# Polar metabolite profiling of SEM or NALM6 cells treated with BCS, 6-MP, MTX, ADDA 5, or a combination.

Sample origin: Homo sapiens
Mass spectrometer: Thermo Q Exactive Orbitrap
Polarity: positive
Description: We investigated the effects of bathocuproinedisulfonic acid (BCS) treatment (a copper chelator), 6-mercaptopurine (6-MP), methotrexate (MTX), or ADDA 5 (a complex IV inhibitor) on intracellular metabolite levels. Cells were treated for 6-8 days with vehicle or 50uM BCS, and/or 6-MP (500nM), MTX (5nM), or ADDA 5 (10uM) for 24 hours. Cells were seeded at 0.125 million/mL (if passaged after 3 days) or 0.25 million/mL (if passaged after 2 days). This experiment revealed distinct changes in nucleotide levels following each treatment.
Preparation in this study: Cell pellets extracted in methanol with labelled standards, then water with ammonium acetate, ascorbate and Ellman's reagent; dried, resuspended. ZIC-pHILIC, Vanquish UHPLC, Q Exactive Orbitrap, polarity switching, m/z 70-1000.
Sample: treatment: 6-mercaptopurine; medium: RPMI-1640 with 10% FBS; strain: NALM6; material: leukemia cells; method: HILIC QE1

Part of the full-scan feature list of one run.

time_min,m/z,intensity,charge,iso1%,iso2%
1.17,251.185,2.0e5,-,-,-
1.17,786.598,1.5e5,-,-,-
1.17,312.125,1.5e5,-,-,-
1.17,260.185,1.3e5,-,-,-
1.17,154.097,1.2e5,-,-,-
1.17,309.226,1.1e5,-,-,-
1.17,193.143,1.0e5,-,-,-
1.17,764.571,9.5e4,-,-,-
1.17,187.180,9.2e4,-,-,-
1.17,116.082,8.4e4,-,-,-
1.17,451.258,8.2e4,-,-,-
1.17,308.167,8.2e4,-,-,-
1.17,183.087,7.4e4,-,-,-
1.17,523.254,7.3e4,-,-,-
1.17,295.211,7.1e4,-,-,-
1.17,278.247,6.4e4,-,-,-
1.17,346.331,6.3e4,-,-,-
1.17,238.122,6.1e4,-,-,-
1.17,114.111,6.1e4,-,-,-
1.17,148.087,4.9e4,-,-,-
1.20,82.052,6.0e5,-,-,-
1.20,518.256,5.5e5,1,40,-
1.20,438.220,4.7e5,1,29,-
1.20,435.219,4.1e5,-,-,-
1.20,461.358,2.6e5,1,25,-
1.20,386.162,2.4e5,-,-,-
1.20,452.246,1.8e5,-,-,-
1.20,484.253,1.6e5,-,-,-
1.20,198.149,1.6e5,-,-,-
1.20,421.334,1.3e5,-,-,-
1.20,298.127,1.3e5,-,-,-
1.20,525.280,1.1e5,-,-,-
1.20,415.388,9.5e4,-,-,-
1.20,192.138,9.0e4,-,-,-
1.20,331.339,8.2e4,-,-,-
1.20,449.366,8.2e4,-,-,-
1.20,202.143,8.2e4,-,-,-
1.20,254.084,8.1e4,-,-,-
1.20,462.208,8.1e4,-,-,-
1.20,216.195,7.7e4,-,-,-
1.20,414.173,7.6e4,-,-,-
1.20,151.021,7.2e4,-,-,-
1.20,665.459,7.1e4,-,-,-
1.20,243.056,7.0e4,-,-,-
1.20,351.160,6.6e4,-,-,-
1.20,388.253,6.5e4,-,-,-
1.20,415.172,6.4e4,-,-,-
1.20,255.111,5.9e4,-,-,-
1.20,154.122,5.5e4,-,-,-
1.20,272.185,4.5e4,-,-,-
1.23,124.096,3.8e5,-,-,-
1.23,124.073,1.8e5,-,-,-
1.23,124.099,1.3e5,-,-,-
1.23,178.050,8.3e4,-,-,-
1.23,100.076,6.3e4,-,-,-
1.23,144.065,6.0e4,-,-,-
1.25,71.060,1.0e5,-,-,-
1.25,220.119,8.4e4,-,-,-
1.25,365.025,7.8e4,-,-,-
1.25,271.106,7.1e4,-,-,-
1.25,119.081,6.7e4,-,-,-
1.25,150.066,5.7e4,-,-,-
1.25,146.056,5.5e4,-,-,-
1.25,289.248,5.4e4,-,-,-
1.25,179.060,5.0e4,-,-,-
1.25,135.055,4.7e4,-,-,-
1.28,214.143,4.9e4,-,-,-
1.31,124.051,3.1e5,-,-,-
1.31,79.021,9.7e4,-,-,-
1.31,168.084,8.3e4,-,-,-
1.31,166.013,7.9e4,-,-,-
1.31,302.246,7.7e4,-,-,-
1.31,150.055,7.0e4,-,-,-
1.31,72.044,5.5e4,-,-,-
1.31,445.977,4.5e4,-,-,-
1.31,206.066,3.8e4,-,-,-
1.33,173.132,6.1e4,-,-,-
1.33,396.998,5.4e4,-,-,-
1.33,152.070,4.9e4,-,-,-
1.33,156.990,4.8e4,-,-,-
1.36,151.096,1.0e5,-,-,-
1.36,270.242,6.1e4,-,-,-
1.39,300.216,1.0e5,-,-,-
1.39,738.547,8.7e4,-,-,-
1.39,152.107,5.4e4,-,-,-
1.42,191.143,5.5e4,-,-,-
1.44,107.060,1.8e5,-,-,-
1.44,248.091,1.0e5,-,-,-
1.44,142.097,1.0e5,-,-,-
1.44,256.227,8.4e4,-,-,-
1.44,146.925,7.8e4,-,-,-
1.44,179.045,7.1e4,-,-,-
1.44,161.107,6.9e4,-,-,-
1.44,166.050,6.0e4,-,-,-
1.44,399.346,5.6e4,-,-,-
1.44,227.175,5.5e4,-,-,-
1.44,272.185,5.2e4,-,-,-
1.47,234.077,1.2e5,-,-,-
1.47,564.222,7.8e4,-,-,-
1.47,339.160,7.2e4,-,-,-
1.47,78.956,6.0e4,-,-,-
1.47,288.114,5.9e4,-,-,-
1.47,710.516,5.7e4,-,-,-
1.47,109.101,5.4e4,-,-,-
1.47,219.174,5.1e4,-,-,-
1.50,124.102,1.7e5,-,-,-
1.50,140.126,7.1e4,-,-,-
1.50,109.063,6.7e4,-,-,-
1.50,158.165,5.9e4,-,-,-
1.50,416.263,5.3e4,-,-,-
1.50,239.011,5.1e4,-,-,-
1.52,172.071,6.0e4,-,-,-
1.52,385.203,5.7e4,-,-,-
1.52,429.182,5.3e4,-,-,-
1.52,282.142,4.5e4,-,-,-
1.55,141.029,6.9e4,-,-,-
1.55,255.111,5.5e4,-,-,-
1.55,184.133,4.9e4,-,-,-
1.58,164.143,1.2e5,-,-,-
1.58,165.077,8.4e4,-,-,-
1.58,89.034,8.0e4,-,-,-
1.58,96.068,7.1e4,-,-,-
1.58,175.123,6.3e4,-,-,-
1.58,124.731,5.6e4,-,-,-
1.58,124.059,4.7e4,-,-,-
1.58,331.339,4.1e4,-,-,-
1.61,104.107,1.5e5,-,-,-
1.61,305.141,1.2e5,-,-,-
1.61,549.230,1.0e5,-,-,-
1.61,328.175,9.9e4,-,-,-
1.61,462.361,9.1e4,-,-,-
1.61,237.169,8.1e4,-,-,-
1.61,195.087,7.5e4,-,-,-
1.61,168.076,6.9e4,-,-,-
1.61,170.096,6.7e4,-,-,-
1.61,118.122,6.6e4,-,-,-
1.61,202.143,6.2e4,-,-,-
1.61,210.094,5.6e4,-,-,-
1.61,140.107,5.0e4,-,-,-
1.61,180.174,4.8e4,-,-,-
1.61,80.049,4.3e4,-,-,-
1.63,102.066,1.2e5,-,-,-
1.63,156.102,7.9e4,-,-,-
1.63,152.082,7.4e4,-,-,-
1.63,279.101,6.0e4,-,-,-
1.63,171.076,5.4e4,-,-,-
1.63,329.004,5.2e4,-,-,-
1.63,130.086,5.0e4,-,-,-
1.66,244.932,8.7e4,-,-,-
1.66,161.071,5.7e4,-,-,-
1.66,139.086,5.5e4,-,-,-
1.66,152.070,4.9e4,-,-,-
1.69,171.047,7.0e4,-,-,-
1.69,144.102,6.2e4,-,-,-
1.69,156.029,5.8e4,-,-,-
1.71,75.055,8.0e5,-,-,-
1.71,266.172,9.6e4,-,-,-
1.74,117.066,2.2e5,-,-,-
1.74,170.092,1.1e5,-,-,-
1.74,130.061,9.7e4,-,-,-
1.74,346.310,6.6e4,-,-,-
1.74,182.092,5.8e4,-,-,-
1.77,234.148,2.0e5,-,-,-
1.80,884.542,2.2e5,-,-,-
1.80,810.524,1.7e5,-,-,-
1.80,314.341,1.1e5,-,-,-
1.80,421.128,8.1e4,-,-,-
1.82,812.543,8.3e5,1,52,-
1.82,339.289,6.2e5,1,21,-
1.82,625.518,4.1e5,1,59,-
1.82,885.546,3.2e5,1,72,-
1.82,603.533,3.2e5,1,48,-
1.82,599.502,1.8e5,-,-,-
1.82,859.531,1.8e5,-,-,-
1.82,150.127,1.6e5,-,-,-
1.82,575.502,1.5e5,-,-,-
1.82,484.253,1.3e5,-,-,-
1.85,887.563,8.4e5,1,61,32
1.85,918.369,7.6e5,1,75,-
1.85,577.518,6.6e5,1,45,-
1.85,840.572,6.5e5,1,45,-
1.85,882.601,5.8e5,1,42,-
1.85,943.419,4.8e5,1,62,-
1.85,876.558,4.0e5,1,61,-
1.85,203.061,3.8e5,-,-,-
1.85,909.544,3.5e5,1,45,-
1.85,901.343,3.3e5,-,-,-
1.85,605.549,3.3e5,-,-,-
1.85,378.169,2.9e5,-,-,-
1.85,852.555,2.9e5,-,-,-
1.85,445.176,2.7e5,-,-,-
1.85,863.563,2.7e5,1,60,-
1.85,930.423,2.6e5,-,-,-
1.85,743.540,2.4e5,-,-,-
1.85,786.525,2.2e5,-,-,-
1.85,239.138,2.2e5,-,-,-
1.85,120.065,1.5e5,-,-,-
1.85,244.088,1.2e5,-,-,-
1.88,880.588,8.8e5,1,51,-
1.88,820.618,8.3e5,1,45,-
1.88,654.331,8.1e5,1,48,-
1.88,695.358,7.2e5,-,-,-
1.88,674.286,6.9e5,-,-,-
1.88,385.273,6.8e5,-,-,-
1.88,680.478,6.5e5,1,56,-
1.88,538.519,6.5e5,-,-,-
1.88,804.551,6.2e5,1,57,-
1.88,818.602,6.1e5,1,55,-
1.88,885.366,4.9e5,1,55,-
1.88,468.974,4.9e5,-,-,-
1.88,822.633,4.6e5,1,63,-
1.88,90.066,4.5e5,-,-,-
1.88,89.842,4.4e5,-,-,-
1.88,760.511,4.2e5,-,-,-
1.88,776.551,3.7e5,-,-,-
1.88,878.569,3.5e5,1,56,-
1.88,778.572,3.4e5,1,63,-
1.88,89.840,3.2e5,-,-,-
1.88,682.362,2.9e5,-,-,-
1.88,782.600,2.8e5,-,-,-
1.88,90.065,2.7e5,-,-,-
1.88,672.271,2.5e5,-,-,-
1.88,522.251,2.4e5,-,-,-
1.88,684.201,2.1e5,-,-,-
1.88,90.177,2.1e5,-,-,-
1.88,85.394,2.1e5,-,-,-
1.88,738.504,1.8e5,-,-,-
1.88,313.117,1.4e5,-,-,-
1.88,100.509,1.3e5,-,-,-
1.90,742.572,6.6e5,1,51,-
1.90,892.976,4.6e5,-,-,-
1.90,408.007,3.9e5,-,-,-
1.90,732.583,2.9e5,-,-,-
1.90,425.010,2.3e5,-,-,-
1.90,103.086,2.2e5,-,-,-
1.90,690.505,2.0e5,-,-,-
1.90,90.176,1.5e5,-,-,-
1.93,796.581,7.6e5,1,58,-
1.93,794.566,7.6e5,1,50,-
1.93,466.174,7.1e5,-,-,-
1.93,87.398,6.7e5,-,-,-
1.93,84.619,6.5e5,-,-,-
1.93,420.331,6.5e5,-,-,-
1.93,453.368,5.6e5,-,-,-
1.93,742.536,5.1e5,-,-,-
1.93,502.040,4.8e5,-,-,-
1.93,86.951,4.8e5,-,-,-
1.93,800.613,4.6e5,-,-,-
1.93,798.596,4.6e5,-,-,-
1.93,84.283,4.5e5,-,-,-
1.93,342.190,4.5e5,-,-,-
1.93,690.541,4.5e5,-,-,-
1.93,87.511,4.4e5,-,-,-
1.93,716.521,4.0e5,-,-,-
1.93,449.148,3.9e5,-,-,-
1.93,86.950,3.6e5,-,-,-
1.93,501.114,3.5e5,-,-,-
1.93,764.521,3.5e5,-,-,-
1.93,87.509,3.2e5,-,-,-
1.93,536.502,2.8e5,-,-,-
1.93,478.964,2.8e5,-,-,-
1.93,87.174,2.1e5,-,-,-
1.93,902.347,2.1e5,-,-,-
1.93,126.102,2.0e5,-,-,-
1.96,338.341,9.5e5,-,-,-
1.96,84.620,9.0e5,-,-,-
1.96,704.523,8.8e5,1,44,-
1.96,774.634,8.3e5,1,39,-
1.96,813.680,8.2e5,1,53,22
1.96,81.393,7.9e5,-,-,-
1.96,754.535,7.9e5,1,47,-
1.96,209.117,6.7e5,-,-,-
1.96,720.550,6.6e5,1,41,-
1.96,352.320,6.6e5,-,-,-
1.96,237.111,6.6e5,-,-,-
1.96,84.285,6.5e5,-,-,-
1.96,815.633,6.4e5,-,-,-
1.96,675.542,6.2e5,-,-,-
1.96,689.558,6.0e5,-,-,-
1.96,692.556,6.0e5,-,-,-
1.96,818.635,5.6e5,1,50,-
1.96,255.122,5.3e5,-,-,-
1.96,336.325,5.2e5,-,-,-
1.96,530.287,4.8e5,-,-,-
1.96,862.626,4.8e5,-,-,-
1.96,81.506,4.8e5,-,-,-
1.96,664.456,4.7e5,-,-,-
1.96,293.174,4.7e5,-,-,-
1.96,295.190,4.5e5,-,-,-
1.96,406.999,4.5e5,-,-,-
1.96,299.161,4.4e5,-,-,-
1.96,811.665,4.4e5,-,-,-
1.96,700.571,4.3e5,-,-,-
1.96,466.090,4.3e5,-,-,-
1.96,369.237,4.3e5,-,-,-
1.96,354.336,4.1e5,-,-,-
1.96,801.617,4.0e5,-,-,-
1.96,78.174,4.0e5,-,-,-
1.96,780.587,3.9e5,-,-,-
1.96,465.343,3.9e5,-,-,-
1.96,221.117,3.6e5,-,-,-
1.96,269.210,3.6e5,-,-,-
1.96,87.175,3.6e5,-,-,-
1.96,306.125,3.5e5,-,-,-
1.96,539.522,3.5e5,-,-,-
1.96,549.976,3.4e5,-,-,-
1.96,799.637,3.4e5,-,-,-
1.96,81.504,3.2e5,-,-,-
1.96,650.438,3.2e5,-,-,-
1.96,457.303,3.1e5,-,-,-
1.96,87.623,3.1e5,-,-,-
1.96,450.306,3.0e5,-,-,-
1.96,84.396,2.9e5,-,-,-
1.96,439.352,2.8e5,-,-,-
1.96,115.075,2.8e5,-,-,-
1.96,731.604,2.8e5,-,-,-
1.96,78.173,2.7e5,-,-,-
1.96,487.098,2.6e5,-,-,-
1.96,297.241,2.6e5,-,-,-
1.96,424.026,2.4e5,-,-,-
1.96,776.579,2.4e5,-,-,-
1.96,409.280,2.1e5,-,-,-
1.96,410.373,2.1e5,-,-,-
1.96,87.287,1.9e5,-,-,-
1.96,87.091,1.8e5,-,-,-
1.98,275.112,6.7e5,-,-,-
1.98,412.389,2.3e5,-,-,-
2.04,327.007,8.8e5,-,-,-
2.04,329.004,8.1e5,-,-,-
2.04,254.211,4.9e5,-,-,-
2.04,378.987,4.4e5,-,-,-
2.04,291.252,4.0e5,-,-,-
2.04,159.065,3.3e5,-,-,-
2.04,305.268,2.3e5,-,-,-
2.06,378.075,9.5e5,-,-,-
2.06,250.062,9.5e5,-,-,-
2.06,502.292,8.5e5,-,-,-
2.06,114.037,8.1e5,-,-,-
2.06,293.195,8.0e5,-,-,-
2.06,386.020,7.0e5,-,-,-
2.06,356.013,6.6e5,-,-,-
2.06,279.179,6.0e5,-,-,-
2.06,485.358,5.6e5,-,-,-
2.06,195.138,5.6e5,-,-,-
2.06,401.108,5.4e5,-,-,-
2.06,373.061,5.3e5,-,-,-
2.06,384.295,5.2e5,-,-,-
2.06,277.200,5.2e5,-,-,-
2.06,318.053,5.1e5,-,-,-
2.06,294.227,5.1e5,-,-,-
2.06,310.222,5.0e5,-,-,-
2.06,532.083,4.9e5,-,-,-
2.06,546.355,4.8e5,-,-,-
2.06,332.069,4.6e5,-,-,-
2.06,272.221,4.5e5,-,-,-
2.06,387.192,4.3e5,-,-,-
2.06,517.121,4.2e5,-,-,-
2.06,473.083,4.2e5,-,-,-
2.06,227.164,4.1e5,-,-,-
2.06,512.122,4.1e5,-,-,-
2.06,240.195,3.7e5,-,-,-
2.06,211.169,3.7e5,-,-,-
2.06,429.085,3.7e5,-,-,-
2.06,258.206,3.5e5,-,-,-
2.06,241.143,3.3e5,-,-,-
2.06,482.323,3.3e5,-,-,-
2.06,255.158,3.3e5,-,-,-
2.06,332.330,3.3e5,-,-,-
2.06,276.195,3.3e5,-,-,-
2.06,121.101,3.3e5,-,-,-
2.06,368.263,3.3e5,-,-,-
2.06,213.148,3.2e5,-,-,-
2.06,312.325,3.2e5,-,-,-
2.06,237.184,3.1e5,-,-,-
2.06,502.243,3.0e5,-,-,-
2.06,475.091,3.0e5,-,-,-
2.06,278.094,3.0e5,-,-,-
2.06,286.201,2.8e5,-,-,-
2.06,277.236,2.8e5,-,-,-
2.06,300.216,2.7e5,-,-,-
2.06,223.169,2.7e5,-,-,-
2.06,225.148,2.7e5,-,-,-
2.06,241.179,2.6e5,-,-,-
2.06,401.340,2.6e5,-,-,-
2.06,308.279,2.6e5,-,-,-
2.06,354.248,2.6e5,-,-,-
2.06,251.200,2.5e5,-,-,-
2.06,322.295,2.3e5,-,-,-
2.06,147.080,2.2e5,-,-,-
2.06,374.362,2.2e5,-,-,-
2.09,209.153,7.9e5,-,-,-
2.09,251.102,7.6e5,-,-,-
2.09,269.138,6.9e5,-,-,-
2.09,312.114,6.8e5,-,-,-
2.09,88.075,6.4e5,-,-,-
2.09,208.169,6.3e5,-,-,-
2.09,163.148,5.7e5,-,-,-
2.09,328.109,5.6e5,-,-,-
2.09,167.106,4.9e5,-,-,-
2.09,181.158,4.6e5,-,-,-
